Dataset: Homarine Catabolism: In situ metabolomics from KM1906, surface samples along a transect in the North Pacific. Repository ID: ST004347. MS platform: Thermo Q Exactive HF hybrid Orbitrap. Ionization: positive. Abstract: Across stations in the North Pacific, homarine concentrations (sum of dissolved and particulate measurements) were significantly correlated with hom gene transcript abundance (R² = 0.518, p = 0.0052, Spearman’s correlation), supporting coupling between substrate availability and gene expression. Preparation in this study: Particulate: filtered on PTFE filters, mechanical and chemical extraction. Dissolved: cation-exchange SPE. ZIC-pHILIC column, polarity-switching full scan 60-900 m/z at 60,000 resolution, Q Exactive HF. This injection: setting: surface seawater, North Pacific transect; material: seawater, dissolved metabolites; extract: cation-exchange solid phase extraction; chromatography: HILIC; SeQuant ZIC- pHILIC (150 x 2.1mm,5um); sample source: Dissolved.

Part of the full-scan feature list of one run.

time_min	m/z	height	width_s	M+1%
9.13	137.984	3.9e4	13	-
9.13	120.056	3.5e4	13	-
9.13	85.051	2.7e4	20	-
9.13	395.920	1.9e4	8	-
9.13	188.092	1.7e4	11	-
9.14	96.056	4.4e4	21	-
9.14	167.079	4.2e4	14	-
9.14	216.951	2.4e4	16	-
9.14	275.992	2.2e4	11	-
9.14	256.118	2.1e4	14	-
9.14	313.176	1.5e4	18	-
9.16	247.129	2.5e4	24	-
9.16	84.081	2.0e4	46	-
9.16	147.081	1.9e4	18	-
9.16	70.041	1.9e4	5	-
9.16	113.046	1.8e4	6	-
9.16	159.022	1.7e4	10	-
9.16	172.072	1.7e4	13	-
9.16	134.096	1.6e4	9	-
9.16	68.050	1.5e4	16	-
9.17	145.097	2.5e4	27	-
9.17	136.062	1.6e4	8	-
9.17	336.862	1.4e4	12	-
9.19	120.102	4.8e4	22	-
9.19	179.064	2.0e4	60	-
9.19	241.924	1.7e4	7	-
9.21	149.117	1.9e4	4	-
9.21	89.060	1.7e4	9	-
9.21	259.170	1.4e4	29	-
9.22	75.097	2.9e4	13	-
9.22	124.112	2.6e4	18	-
9.22	234.134	1.9e4	48	-
9.22	130.134	1.7e4	34	-
9.24	373.095	7.5e4	12	-
9.24	418.153	3.9e4	14	-
9.24	372.089	2.4e4	18	-
9.24	285.200	2.3e4	36	-
9.24	202.108	2.3e4	25	-
9.24	261.144	2.1e4	40	-
9.24	312.230	1.6e4	22	-
9.24	141.955	1.6e4	22	-
9.24	148.039	1.5e4	15	-
9.24	107.086	1.5e4	26	-
9.25	201.092	2.7e4	11	-
9.25	108.081	2.1e4	15	-
9.25	216.940	1.7e4	11	-
9.25	153.077	1.6e4	41	-
9.25	222.112	1.5e4	12	-
9.25	416.374	1.5e4	15	-
9.27	407.953	2.9e4	17	-
9.27	205.993	2.8e4	23	-
9.27	167.107	2.2e4	19	-
9.27	169.122	2.2e4	62	-
9.27	213.094	1.9e4	48	-
9.27	239.128	1.5e4	36	-
9.27	284.295	1.5e4	24	-
9.28	237.936	4.7e4	17	-
9.28	198.011	4.0e4	24	-
9.28	115.051	2.9e4	30	-
9.28	153.091	1.8e4	54	-
9.28	181.122	1.6e4	23	-
9.28	102.067	1.5e4	6	-
9.28	143.107	1.4e4	13	-
9.30	148.035	5.8e4	30	-
9.30	349.995	5.7e4	26	-
9.30	60.058	3.8e4	67	-
9.30	382.130	2.6e4	14	-
9.30	520.356	2.3e4	27	-
9.30	75.094	2.3e4	113	-
9.30	263.952	2.2e4	21	-
9.30	288.156	2.2e4	19	-
9.30	173.916	2.1e4	14	-
9.30	716.025	1.7e4	7	-
9.30	314.147	1.7e4	45	-
9.31	257.153	5.9e4	22	-
9.31	156.984	4.1e4	20	-
9.31	121.975	3.8e4	25	-
9.31	174.994	2.3e4	33	-
9.31	718.023	2.2e4	7	-
9.31	202.180	2.0e4	89	-
9.31	233.872	1.9e4	21	-
9.31	711.071	1.8e4	6	-
9.31	136.062	1.5e4	15	-
9.33	244.118	5.1e4	76	-
9.33	226.108	3.7e4	47	-
9.33	256.821	3.4e4	22	-
9.33	184.061	3.0e4	30	-
9.33	77.039	3.0e4	91	-
9.33	182.081	2.6e4	13	-
9.33	254.824	2.5e4	21	-
9.33	211.108	2.2e4	52	-
9.33	258.818	1.9e4	22	-
9.33	289.176	1.8e4	31	-
9.33	219.941	1.7e4	20	-
9.33	73.065	1.5e4	43	-
9.33	155.118	1.5e4	6	-
9.34	294.033	5.0e4	29	-
9.34	96.922	3.7e4	28	-
9.34	313.176	1.6e4	32	-
9.34	115.076	1.6e4	22	-
9.36	214.943	2.7e4	21	-
9.36	104.024	2.4e4	21	-
9.36	416.217	2.0e4	10	-
9.36	136.076	2.0e4	21	-
9.36	128.107	1.7e4	19	-
9.36	209.987	1.7e4	6	-
9.36	158.981	1.6e4	13	-
9.38	140.904	4.5e4	23	-
9.38	241.004	1.9e4	77	-
9.38	98.061	1.7e4	81	-
9.38	244.264	1.5e4	19	-
9.39	351.991	4.2e4	27	-
9.39	221.938	1.5e4	20	-
9.41	409.950	2.7e4	25	-
9.41	156.150	1.4e4	51	-
9.42	138.907	6.5e4	26	-
9.42	217.118	2.2e4	25	-
9.42	200.008	2.0e4	8	-
9.42	145.170	1.6e4	12	-
9.42	123.972	1.5e4	9	-
9.44	231.875	1.8e4	20	-
9.44	314.779	1.7e4	18	-
9.44	144.066	1.6e4	10	-
9.45	158.081	1.7e4	43	-
9.45	142.996	1.4e4	18	-
9.47	196.865	3.9e4	26	-
9.47	174.113	2.0e4	127	-
9.47	202.144	1.5e4	14	-
9.49	245.186	4.8e4	18	-
9.49	200.859	1.8e4	21	-
9.49	294.155	1.6e4	17	-
9.50	116.053	1.5e4	21	-
9.50	312.872	1.4e4	12	-
9.52	289.249	2.0e4	7	-
9.52	97.065	1.7e4	89	-
9.53	198.862	4.8e4	25	-
9.53	149.014	1.6e4	6	-
9.53	148.039	1.4e4	24	-
9.55	77.039	2.3e4	6	-
9.55	278.893	1.6e4	12	-
9.56	366.373	1.6e4	38	-
9.56	286.117	1.6e4	8	-
9.56	166.086	1.6e4	23	-
9.58	263.160	3.5e4	17	-
9.58	133.061	2.4e4	16	-
9.58	436.343	2.0e4	48	-
9.58	125.082	1.6e4	35	-
9.58	128.071	1.5e4	6	-
9.59	276.895	3.4e4	15	-
9.59	414.839	1.9e4	12	-
9.59	147.984	1.9e4	93	-
9.59	147.080	1.8e4	16	-
9.59	222.950	1.7e4	22	-
9.61	189.950	4.4e4	8	-
9.61	458.847	2.5e4	33	-
9.61	311.905	1.6e4	9	-
9.63	336.862	3.0e4	12	-
9.63	136.050	2.7e4	6	-
9.63	191.948	2.6e4	20	-
9.63	128.107	1.7e4	24	-
9.64	68.050	1.7e4	10	-
9.64	425.267	1.5e4	9	-
9.66	104.107	5.1e4	39	-
9.66	161.092	1.8e4	23	-
9.66	120.941	1.8e4	10	-
9.66	212.165	1.7e4	12	-
9.67	103.956	1.9e4	156	-
9.67	178.059	1.7e4	20	-
9.69	134.081	6.8e4	18	-
9.69	255.021	2.5e4	16	-
9.69	556.843	1.7e4	38	-
9.69	124.040	1.6e4	36	-
9.69	181.123	1.4e4	9	-
9.70	157.170	1.9e4	17	-
9.70	96.033	1.7e4	59	-
9.70	141.955	1.5e4	37	-
9.70	155.118	1.5e4	7	-
9.70	216.067	1.5e4	13	-
9.70	259.169	1.5e4	6	-
9.72	106.075	2.0e4	21	-
9.72	188.128	1.8e4	62	-
9.72	289.248	1.5e4	10	-
9.73	230.916	2.6e4	62	-
9.73	475.894	1.9e4	22	-
9.73	210.930	1.6e4	48	-
9.75	261.121	4.8e4	42	-
9.75	256.059	2.9e4	39	-
9.75	148.097	2.6e4	20	-
9.75	92.071	2.1e4	75	-
9.75	233.915	2.0e4	33	-
9.75	106.053	1.6e4	20	-
9.75	154.059	1.5e4	10	-
9.75	202.144	1.5e4	7	-
9.75	278.995	1.5e4	18	-
9.75	151.097	1.4e4	15	-
9.76	188.027	2.3e4	71	-
9.76	268.250	1.8e4	7	-
9.78	136.047	3.2e4	15	-
9.78	223.960	2.5e4	20	-
9.78	422.870	2.3e4	9	-
9.78	201.087	1.9e4	27	-
9.78	120.972	1.7e4	7	-
9.78	277.098	1.6e4	11	-
9.78	235.913	1.6e4	11	-
9.78	146.093	1.5e4	14	-
9.80	187.144	6.1e4	18	-
9.80	225.135	1.6e4	19	-
9.81	162.113	6.6e4	18	-
9.81	107.967	4.1e4	28	-
9.81	223.038	2.0e4	24	-
9.81	175.054	1.6e4	13	-
9.81	354.994	1.6e4	49	-
9.81	384.359	1.5e4	12	-
9.83	430.025	2.0e4	25	-
9.83	99.092	1.8e4	4	-
9.83	288.290	1.8e4	40	-
9.83	124.041	1.6e4	16	-
9.83	128.057	1.6e4	11	-
9.83	142.086	1.5e4	16	-
9.83	127.075	1.4e4	20	-
9.84	68.050	1.8e4	8	-
9.84	213.094	1.7e4	19	-
9.84	105.068	1.7e4	32	-
9.86	77.039	2.9e4	60	-
9.86	171.076	1.7e4	13	-
9.86	84.081	1.5e4	13	-
9.87	166.053	3.9e4	17	-
9.87	212.033	3.8e4	68	-
9.87	224.113	3.4e4	20	-
9.87	228.123	2.5e4	26	-
9.87	114.067	2.0e4	66	-
9.87	207.028	1.9e4	12	-
9.87	226.035	1.8e4	48	-
9.87	155.107	1.8e4	34	-
9.87	217.119	1.6e4	10	-
9.87	70.041	1.5e4	8	-
9.89	188.092	2.6e4	20	-
9.89	166.975	2.4e4	62	-
9.89	160.133	1.7e4	9	-
9.89	105.034	1.6e4	28	-
9.90	253.029	4.2e4	16	-
9.90	102.055	2.6e4	18	-
9.90	128.144	1.5e4	13	-
9.90	244.264	1.5e4	18	-
9.90	157.170	1.5e4	9	-
9.92	319.000	2.2e4	12	-
9.92	74.024	2.0e4	14	-
9.92	98.061	1.9e4	59	-
9.92	340.349	1.8e4	13	-
9.92	170.072	1.7e4	16	-
9.92	181.122	1.5e4	20	-
9.93	179.074	5.8e4	18	-
9.93	146.118	4.2e4	15	-
9.93	107.086	1.5e4	32	-
9.95	378.992	2.0e4	17	-
9.95	198.149	2.0e4	54	-
9.95	196.060	1.9e4	14	-
9.95	107.061	1.8e4	15	-
9.95	131.163	1.6e4	8	-
9.97	109.076	2.0e4	43	-
9.97	239.128	1.5e4	41	-
9.98	124.051	2.0e4	62	-
9.98	120.066	1.5e4	11	-
10.00	143.045	3.2e4	18	-
10.00	424.050	2.7e4	15	-
10.00	251.223	2.0e4	10	-
10.00	179.064	1.8e4	15	-
10.00	442.000	1.8e4	9	-
10.00	374.037	1.7e4	10	-
10.01	71.050	1.6e4	21	-
10.01	166.065	1.6e4	35	-
10.03	236.149	5.3e4	15	-
10.03	401.977	2.2e4	14	-
10.03	216.123	2.2e4	19	-
10.03	106.075	1.8e4	23	-
10.03	354.994	1.8e4	17	-
10.03	456.883	1.6e4	55	-
10.03	216.067	1.5e4	7	-
10.03	155.118	1.5e4	8	-
10.03	170.154	1.5e4	23	-
10.04	131.082	2.1e4	30	-
10.04	251.985	1.6e4	130	-
10.06	170.118	1.4e4	13	-
10.07	183.161	3.4e4	60	-
10.07	210.076	1.9e4	8	-
10.07	169.122	1.7e4	23	-
10.07	165.058	1.6e4	7	-
10.09	253.005	2.9e4	13	-
10.09	136.062	1.7e4	24	-
10.09	416.374	1.5e4	16	-
10.09	128.107	1.4e4	12	-
10.11	254.009	2.4e4	15	-
10.11	449.957	2.1e4	7	-
10.11	218.139	2.0e4	14	-
10.11	167.107	2.0e4	48	-
10.11	136.039	1.6e4	8	-
10.11	268.118	1.5e4	14	-
10.12	257.037	5.1e4	15	-
10.12	154.050	4.5e4	11	-
10.12	132.066	1.5e4	22	-
10.12	130.134	1.4e4	32	-
10.14	487.080	2.6e4	17	-
10.14	393.054	2.4e4	16	-
10.14	125.082	1.6e4	18	-
10.14	465.098	1.6e4	12	-
10.14	261.144	1.6e4	53	-
10.14	393.960	1.5e4	9	-
10.14	334.090	1.5e4	7	-
10.15	299.067	3.6e4	20	-
10.15	205.068	2.9e4	23	-
10.15	507.012	2.8e4	12	-
10.15	315.984	2.6e4	18	-
10.15	243.207	1.8e4	25	-
10.15	193.134	1.5e4	24	-
10.17	239.026	4.1e4	17	-
10.17	528.994	2.5e4	14	-
10.17	381.956	1.7e4	17	-
10.17	289.176	1.5e4	29	-
10.18	297.973	4.4e4	17	-
10.18	350.994	1.8e4	14	-
10.18	343.154	1.5e4	44	-
10.18	152.128	1.5e4	20	-
10.20	291.965	2.8e4	20	-
10.20	553.931	2.0e4	11	-
10.20	157.170	1.8e4	11	-
10.20	357.073	1.6e4	13	-
10.21	317.018	2.3e4	15	-
10.21	631.908	2.2e4	14	-
10.21	128.071	1.7e4	7	-
10.21	218.211	1.5e4	18	-
10.21	222.950	1.5e4	35	-
10.26	318.939	1.5e4	29	-
10.29	101.108	4.4e4	48	-
10.29	162.076	3.6e4	18	-
10.29	182.048	1.7e4	22	-
10.29	154.086	1.5e4	10	-
10.31	119.045	2.5e4	14	-
10.31	340.348	2.0e4	63	-
10.31	196.976	1.9e4	79	-
10.31	131.163	1.7e4	37	-
10.31	164.981	1.6e4	9	-
10.31	185.053	1.5e4	7	-
10.32	318.896	1.8e4	13	-
10.32	107.061	1.7e4	21	-
10.32	266.181	1.6e4	7	-
10.32	367.072	1.6e4	17	-
10.32	360.852	1.5e4	9	-
10.34	159.077	3.3e4	16	-
10.36	291.069	1.9e4	76	-
10.36	100.040	1.9e4	33	-
10.36	398.913	1.5e4	12	-
10.37	163.072	2.2e4	21	-
10.37	125.082	1.8e4	26	-
10.37	436.343	1.6e4	16	-
10.39	173.129	3.0e4	16	-
10.39	322.867	1.9e4	57	-
10.39	227.271	1.6e4	7	-
10.40	211.048	3.3e4	19	-
10.40	334.090	1.5e4	10	-
10.42	203.103	4.1e4	33	-
10.42	124.041	2.1e4	47	-
10.42	266.101	1.8e4	41	-
10.44	111.067	4.6e4	93	-
10.45	208.935	3.8e4	127	-
10.45	176.128	2.9e4	11	-
10.45	130.967	2.7e4	102	-
10.45	176.139	1.9e4	26	-
10.45	357.099	1.7e4	43	-
10.47	134.081	4.3e4	20	-
10.47	169.122	2.2e4	72	-
10.47	117.066	2.1e4	82	-
10.47	155.107	2.0e4	19	-
10.47	342.107	1.8e4	16	-
10.47	318.896	1.7e4	7	-
10.47	140.143	1.7e4	28	-
10.47	298.909	1.7e4	33	-
10.48	141.955	4.1e4	19	-
10.48	300.977	2.3e4	70	-
10.48	452.881	1.8e4	34	-
10.50	176.092	4.6e4	37	-
10.50	189.123	2.7e4	22	-
10.50	214.984	2.5e4	121	-
10.50	174.994	2.5e4	38	-
10.50	106.053	1.7e4	56	-
10.50	163.937	1.6e4	19	-
10.50	399.109	1.5e4	27	-
10.52	267.002	7.2e4	15	-
10.52	97.017	7.2e4	82	-
10.52	245.021	6.4e4	15	-
10.52	186.953	3.9e4	163	-
10.52	479.864	1.9e4	55	-
10.52	164.971	1.5e4	44	-
10.53	186.185	2.2e4	76	-
10.53	396.395	2.1e4	22	-
10.53	380.859	1.6e4	24	-
10.53	188.128	1.6e4	22	-
10.55	140.036	1.5e4	25	-
10.56	240.065	3.9e4	14	-
10.56	126.053	3.4e4	93	-
10.56	164.029	2.0e4	17	-
